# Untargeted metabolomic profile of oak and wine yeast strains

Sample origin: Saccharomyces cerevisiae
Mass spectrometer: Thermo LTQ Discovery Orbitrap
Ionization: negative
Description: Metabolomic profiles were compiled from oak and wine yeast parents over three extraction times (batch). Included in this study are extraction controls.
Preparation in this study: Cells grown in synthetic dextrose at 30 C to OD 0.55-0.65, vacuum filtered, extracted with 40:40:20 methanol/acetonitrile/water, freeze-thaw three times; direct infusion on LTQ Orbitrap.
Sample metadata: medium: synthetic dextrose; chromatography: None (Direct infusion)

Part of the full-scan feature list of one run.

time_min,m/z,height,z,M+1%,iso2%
0.22,412.957,4.5e4,-,-,-
0.22,310.012,4.4e4,-,-,-
0.22,337.054,3.8e4,-,-,-
0.23,656.102,3.7e5,-,-,-
0.23,679.541,6.1e4,-,-,-
0.23,125.024,4.3e4,-,-,-
0.23,364.065,3.6e4,-,-,-
0.23,72.947,2.6e4,-,-,-
0.24,655.929,2.8e5,-,-,-
0.24,163.969,9.5e4,-,-,-
0.24,163.944,9.3e4,-,-,-
0.24,354.152,5.9e4,-,-,-
0.24,72.875,5.8e4,-,-,-
0.24,72.867,4.9e4,-,-,-
0.24,72.870,3.4e4,-,-,-
0.24,196.292,2.4e4,-,-,-
0.25,656.274,4.2e5,-,-,-
0.25,164.033,8.1e4,-,-,-
0.25,244.893,4.1e4,-,-,-
0.25,149.046,3.8e4,-,-,-
0.25,73.030,2.7e4,-,-,-
0.26,359.119,3.2e5,1,11,-
0.26,128.036,1.5e5,-,-,-
0.26,352.935,8.5e4,-,-,-
0.26,314.988,8.4e4,-,-,-
0.26,163.963,6.0e4,-,-,-
0.26,270.848,5.4e4,-,-,-
0.26,532.997,5.1e4,-,-,-
0.26,115.040,4.7e4,-,-,-
0.26,83.014,3.8e4,-,-,-
0.26,344.031,2.9e4,-,-,-
0.26,656.338,3.7e5,-,-,-
0.26,156.991,1.5e5,-,-,-
0.26,217.012,9.1e4,-,-,-
0.26,164.093,7.2e4,-,-,-
0.26,164.020,6.1e4,-,-,-
0.26,195.558,5.3e4,-,-,-
0.27,326.604,2.0e5,-,-,-
0.27,164.099,1.1e5,-,-,-
0.27,164.071,1.0e5,-,-,-
0.27,184.002,8.6e4,-,-,-
0.27,72.920,6.6e4,-,-,-
0.27,72.930,5.6e4,-,-,-
0.27,183.018,3.8e4,-,-,-
0.27,321.171,3.2e4,-,-,-
0.28,656.200,1.4e5,-,-,-
0.28,261.002,3.8e4,-,-,-
0.28,376.945,3.0e4,-,-,-
0.29,164.121,8.0e4,-,-,-
0.29,195.554,5.8e4,-,-,-
0.29,280.994,2.7e4,-,-,-
0.30,326.613,1.8e5,-,-,-
0.30,164.140,1.1e5,-,-,-
0.30,164.194,8.2e4,-,-,-
0.30,72.942,6.6e4,-,-,-
0.30,72.973,5.3e4,-,-,-
0.30,72.969,5.2e4,-,-,-
0.30,173.104,4.9e4,-,-,-
0.30,254.968,4.7e4,-,-,-
0.30,72.948,4.6e4,-,-,-
0.30,657.128,4.3e4,-,-,-
0.30,366.109,4.3e4,-,-,-
0.30,72.984,3.8e4,-,-,-
0.30,141.017,3.5e4,-,-,-
0.30,656.579,4.8e5,-,-,-
0.30,656.808,2.0e5,-,-,-
0.30,164.150,8.6e4,-,-,-
0.30,164.153,8.1e4,-,-,-
0.30,72.956,7.0e4,-,-,-
0.30,164.170,6.7e4,-,-,-
0.30,72.953,6.2e4,-,-,-
0.30,72.960,5.9e4,-,-,-
0.30,72.978,4.5e4,-,-,-
0.30,72.981,4.2e4,-,-,-
0.30,93.035,2.4e4,-,-,-
0.31,656.696,3.1e5,-,-,-
0.31,164.235,7.0e4,-,-,-
0.31,72.984,3.7e4,-,-,-
0.31,72.987,2.8e4,-,-,-
0.32,656.608,5.0e5,-,-,-
0.32,367.105,1.6e5,-,-,-
0.32,657.082,8.7e4,-,-,-
0.32,164.137,8.2e4,-,-,-
0.32,164.180,6.0e4,-,-,-
0.32,157.123,3.8e4,-,-,-
0.33,656.086,1.2e5,-,-,-
0.33,164.106,1.0e5,-,-,-
0.33,198.905,9.6e4,-,-,-
0.33,158.970,8.8e4,-,-,-
0.33,72.935,8.8e4,-,-,-
0.33,160.949,8.1e4,-,-,-
0.33,72.937,7.5e4,-,-,-
0.33,272.828,6.3e4,-,-,-
0.33,679.526,5.4e4,-,-,-
0.33,336.817,5.1e4,-,-,-
0.33,87.263,3.2e4,-,-,-
0.34,164.117,8.4e4,-,-,-
0.34,195.557,5.2e4,-,-,-
0.34,182.931,4.2e4,-,-,-
0.34,73.004,2.5e4,-,-,-
0.35,656.070,2.9e5,3,128,-
0.35,655.851,2.6e5,-,-,-
0.35,656.124,2.4e5,-,-,-
0.35,655.812,2.4e5,-,-,-
0.35,656.018,2.1e5,-,-,-
0.35,655.947,2.0e5,-,-,-
0.35,159.007,1.9e5,-,-,-
0.35,115.017,1.1e5,-,-,-
0.35,164.051,6.6e4,-,-,-
0.35,125.025,3.7e4,-,-,-
0.35,99.009,3.7e4,-,-,-
0.35,656.748,3.7e5,-,-,-
0.35,656.716,3.2e5,-,-,-
0.35,236.861,2.2e5,-,-,-
0.35,326.591,1.8e5,-,-,-
0.35,164.176,1.1e5,-,-,-
0.35,164.157,8.3e4,-,-,-
0.35,164.161,7.5e4,-,-,-
0.35,164.184,7.3e4,-,-,-
0.35,238.859,7.0e4,-,-,-
0.35,72.969,6.5e4,-,-,-
0.35,164.189,5.8e4,-,-,-
0.35,164.147,5.7e4,-,-,-
0.35,196.962,4.7e4,-,-,-
0.35,180.989,3.8e4,-,-,-
0.35,72.977,3.7e4,-,-,-
0.35,196.926,3.6e4,-,-,-
0.35,657.258,2.7e4,-,-,-
0.36,656.629,3.3e5,-,-,-
0.36,164.165,1.0e5,-,-,-
0.36,164.113,7.4e4,-,-,-
0.36,116.960,7.1e4,-,-,-
0.36,164.073,6.3e4,-,-,-
0.36,72.937,6.1e4,-,-,-
0.36,164.020,6.0e4,-,-,-
0.36,72.963,5.3e4,-,-,-
0.36,72.963,5.3e4,-,-,-
0.36,72.965,5.1e4,-,-,-
0.36,72.967,5.1e4,-,-,-
0.36,129.019,2.6e4,-,-,-
0.37,656.433,3.3e5,-,-,-
0.37,157.064,1.7e5,-,-,-
0.37,220.887,1.2e5,-,-,-
0.37,195.564,6.2e4,-,-,-
0.37,72.958,5.8e4,-,-,-
0.37,164.203,4.5e4,-,-,-
0.37,119.108,3.8e4,-,-,-
0.38,656.837,1.1e5,-,-,-
0.38,485.912,4.5e4,-,-,-
0.38,164.031,4.1e4,-,-,-
0.38,154.915,3.3e4,-,-,-
0.38,419.514,3.3e4,-,-,-
0.38,99.043,2.7e4,-,-,-
0.39,656.129,2.5e5,-,-,-
0.39,163.976,7.1e4,-,-,-
0.39,164.010,6.3e4,-,-,-
0.39,72.909,5.8e4,-,-,-
0.39,656.250,2.9e5,-,-,-
0.39,164.095,1.1e5,-,-,-
0.39,164.060,9.9e4,-,-,-
0.39,72.914,7.5e4,-,-,-
0.39,72.930,7.5e4,-,-,-
0.39,72.938,7.3e4,-,-,-
0.39,72.901,4.2e4,-,-,-
0.39,115.077,3.1e4,-,-,-
0.40,656.323,4.5e5,-,-,-
0.40,326.623,9.6e4,-,-,-
0.40,72.926,8.7e4,-,-,-
0.40,164.085,7.7e4,-,-,-
0.40,164.080,7.5e4,-,-,-
0.40,164.042,7.3e4,-,-,-
0.40,72.924,6.4e4,-,-,-
0.41,164.046,1.2e5,-,-,-
0.41,164.062,8.4e4,-,-,-
0.41,164.024,5.9e4,-,-,-
0.41,72.919,5.6e4,-,-,-
0.41,321.191,3.0e4,-,-,-
0.41,72.869,2.9e4,-,-,-
0.42,656.420,4.6e5,-,-,-
0.42,164.106,1.0e5,-,-,-
0.42,164.147,5.4e4,-,-,-
0.42,356.998,2.9e4,-,-,-
0.42,326.570,2.8e4,-,-,-
0.43,656.232,4.3e5,-,-,-
0.43,655.922,2.5e5,-,-,-
0.43,326.611,2.1e5,-,-,-
0.43,655.946,2.0e5,-,-,-
0.43,164.141,7.2e4,-,-,-
0.43,164.172,4.5e4,-,-,-
0.43,656.492,4.9e5,-,-,-
0.43,164.076,8.7e4,-,-,-
0.43,72.946,8.5e4,-,-,-
0.43,72.958,3.6e4,-,-,-
0.43,196.294,2.7e4,-,-,-
0.44,656.474,4.0e5,-,-,-
0.44,656.292,3.9e5,-,-,-
0.44,656.641,2.3e5,-,-,-
0.44,164.124,1.1e5,-,-,-
0.44,72.924,7.8e4,-,-,-
0.44,164.048,6.3e4,-,-,-
0.45,656.577,3.2e5,-,-,-
0.45,164.143,1.0e5,-,-,-
0.45,72.950,8.1e4,-,-,-
0.45,657.076,4.4e4,-,-,-
0.46,656.373,4.7e5,-,-,-
0.46,656.345,4.2e5,-,-,-
0.46,655.802,1.4e5,-,-,-
0.46,164.091,1.2e5,-,-,-
0.46,655.744,8.8e4,-,-,-
0.46,164.014,5.6e4,-,-,-
0.47,72.904,6.7e4,-,-,-
0.47,72.889,4.7e4,-,-,-
0.47,656.136,4.5e5,-,-,-
0.47,164.034,9.4e4,-,-,-
0.47,164.078,9.1e4,-,-,-
0.47,164.006,5.7e4,-,-,-
0.47,163.995,4.9e4,-,-,-
0.47,699.690,4.4e4,-,-,-
0.47,72.871,3.6e4,-,-,-
0.47,72.881,3.5e4,-,-,-
0.47,83.014,3.0e4,-,-,-
0.47,163.928,2.6e4,-,-,-
0.48,656.511,3.8e5,-,-,-
0.48,656.629,1.3e5,-,-,-
0.48,164.115,9.5e4,-,-,-
0.48,326.582,8.8e4,-,-,-
0.48,72.913,5.2e4,-,-,-
0.48,164.053,5.1e4,-,-,-
0.48,72.884,3.3e4,-,-,-
0.49,655.761,1.1e5,-,-,-
0.49,72.912,6.9e4,-,-,-
0.49,655.703,6.4e4,-,-,-
0.49,72.873,3.6e4,-,-,-
0.49,72.877,3.5e4,-,-,-
0.49,72.876,3.2e4,-,-,-
0.49,87.009,3.0e4,-,-,-
0.49,72.856,2.9e4,-,-,-
0.50,72.955,6.2e4,-,-,-
0.51,164.093,1.0e5,-,-,-
0.51,164.112,7.0e4,-,-,-
0.51,72.942,6.7e4,-,-,-
0.51,72.936,5.6e4,-,-,-
0.51,656.167,2.9e5,-,-,-
0.51,655.948,2.7e5,-,-,-
0.51,163.977,6.9e4,-,-,-
0.51,485.859,5.0e4,-,-,-
0.51,72.887,4.3e4,-,-,-
0.52,656.059,3.5e5,-,-,-
0.52,655.807,1.1e5,-,-,-
0.52,164.065,8.3e4,-,-,-
0.52,163.998,6.9e4,-,-,-
0.52,699.636,3.9e4,-,-,-
0.53,656.123,3.4e5,-,-,-
0.53,656.389,1.9e5,3,115,-
0.53,164.021,7.9e4,-,-,-
0.54,326.597,2.1e5,-,-,-
0.54,656.901,1.3e5,-,-,-
0.54,72.959,1.0e5,-,-,-
0.54,164.132,9.6e4,-,-,-
0.54,164.161,6.8e4,-,-,-
0.55,656.022,1.5e5,-,-,-
0.55,656.860,1.4e5,-,-,-
0.55,656.884,1.1e5,-,-,-
0.55,164.136,8.9e4,-,-,-
0.55,72.929,6.8e4,-,-,-
0.55,326.635,4.0e4,-,-,-
0.55,119.108,2.3e4,-,-,-
0.55,164.109,8.4e4,-,-,-
0.55,164.101,7.7e4,-,-,-
0.55,164.155,6.5e4,-,-,-
0.55,72.904,4.8e4,-,-,-
0.55,72.964,3.8e4,-,-,-
0.56,656.292,4.5e5,2,42,-
0.56,656.547,3.5e5,-,-,-
0.56,656.653,1.9e5,-,-,-
0.56,72.918,6.8e4,-,-,-
0.56,195.560,6.1e4,-,-,-
0.56,72.976,3.3e4,-,-,-
0.57,164.085,8.7e4,-,-,-
0.57,72.944,5.8e4,-,-,-
0.58,164.173,5.5e4,-,-,-
0.58,656.977,4.3e4,-,-,-
0.59,656.626,4.0e5,-,-,-
0.59,656.771,2.9e5,-,-,-
0.59,656.833,1.6e5,-,-,-
0.59,164.166,1.1e5,-,-,-
0.59,164.128,9.1e4,-,-,-
0.59,72.966,9.0e4,-,-,-
0.59,72.947,6.1e4,-,-,-
0.59,164.157,5.9e4,-,-,-
0.59,72.959,5.7e4,-,-,-
0.59,72.947,5.6e4,-,-,-
0.59,72.955,5.2e4,-,-,-
0.60,656.331,4.3e5,-,-,-
0.60,656.740,1.1e5,-,-,-
0.61,656.218,3.9e5,-,-,-
0.61,655.998,1.2e5,-,-,-
0.61,655.845,8.7e4,-,-,-
0.61,125.025,4.3e4,-,-,-
0.61,326.629,4.2e4,-,-,-
0.62,656.361,3.1e5,-,-,-
0.62,164.067,1.0e5,-,-,-
0.62,164.081,9.9e4,-,-,-
0.62,164.045,8.3e4,-,-,-
0.62,72.913,7.0e4,-,-,-
0.62,72.919,6.9e4,-,-,-
0.62,72.918,6.1e4,-,-,-
0.62,72.914,5.9e4,-,-,-
0.62,93.035,4.2e4,-,-,-
0.63,656.279,4.8e5,-,-,-
0.63,164.074,1.2e5,-,-,-
0.63,164.063,1.1e5,-,-,-
0.63,72.923,7.6e4,-,-,-
0.63,657.026,4.7e4,-,-,-
0.63,72.908,4.6e4,-,-,-
0.64,485.906,4.6e4,-,-,-
0.64,72.884,3.8e4,-,-,-
0.64,655.959,2.4e5,3,83,-
0.64,164.086,1.3e5,-,-,-
0.64,72.910,6.1e4,-,-,-
0.65,326.593,2.2e5,-,-,-
0.65,72.931,8.3e4,-,-,-
0.65,157.064,4.3e4,-,-,-
0.65,72.915,4.2e4,-,-,-
0.65,72.920,4.1e4,-,-,-
0.65,81.649,2.6e4,-,-,-
0.66,656.579,1.7e5,-,-,-
0.66,656.549,1.6e5,-,-,-
0.66,164.104,8.3e4,-,-,-
0.66,164.092,7.6e4,-,-,-
0.66,699.709,3.7e4,-,-,-
0.67,656.204,2.9e5,-,-,-
0.68,163.964,6.0e4,-,-,-
0.68,163.876,4.7e4,-,-,-
0.68,308.198,3.7e4,-,-,-
0.68,656.153,3.9e5,-,-,-
0.68,656.902,3.4e4,-,-,-
0.69,655.982,2.9e5,-,-,-
0.69,656.048,2.4e5,-,-,-
0.69,163.944,9.0e4,-,-,-
0.69,163.995,7.9e4,-,-,-
0.69,81.650,2.5e4,-,-,-
0.70,679.495,6.7e4,-,-,-
0.70,125.025,2.9e4,-,-,-
0.72,655.436,9.2e4,-,-,-
